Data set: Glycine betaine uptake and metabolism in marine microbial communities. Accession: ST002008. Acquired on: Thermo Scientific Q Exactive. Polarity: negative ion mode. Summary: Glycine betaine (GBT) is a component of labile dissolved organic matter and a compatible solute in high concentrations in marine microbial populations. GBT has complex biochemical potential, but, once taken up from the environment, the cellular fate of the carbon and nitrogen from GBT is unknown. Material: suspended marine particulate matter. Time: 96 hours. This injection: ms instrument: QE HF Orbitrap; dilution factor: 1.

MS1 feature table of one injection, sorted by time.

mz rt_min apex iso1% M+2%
249.970 19.10 1.3e5 - -
174.067 19.12 1.2e5 - -
250.920 19.12 1.1e5 - -
60.870 19.13 5.7e5 - -
238.949 19.13 2.9e5 - -
346.877 19.15 1.3e5 - -
60.957 19.16 2.6e5 - -
108.019 19.18 4.6e5 - -
128.034 19.18 1.5e5 - -
280.898 19.18 1.3e5 - -
150.030 19.18 1.2e5 - -
166.053 19.18 1.2e5 - -
294.904 19.20 2.2e5 - -
72.008 19.20 1.6e5 - -
289.897 19.20 1.4e5 - -
412.850 19.20 9.9e4 - -
68.994 19.23 1.9e5 - -
259.920 19.23 1.6e5 - -
246.930 19.24 4.9e5 - -
114.935 19.24 1.9e5 - -
76.990 19.24 1.4e5 - -
178.062 19.24 1.3e5 - -
227.935 19.26 2.1e5 - -
118.040 19.27 5.6e5 - -
135.055 19.27 2.0e5 - -
203.093 19.27 1.2e5 - -
182.955 19.27 1.1e5 - -
61.036 19.29 2.9e5 - -
60.978 19.29 2.4e5 - -
418.866 19.29 1.3e5 - -
60.979 19.31 2.5e5 - -
101.023 19.31 1.8e5 - -
110.043 19.32 1.5e5 - -
60.016 19.32 1.4e5 - -
346.877 19.34 1.1e5 - -
60.870 19.35 7.0e5 - -
61.027 19.37 2.7e5 - -
60.763 19.37 1.3e5 - -
158.047 19.37 1.1e5 - -
88.003 19.38 1.6e5 - -
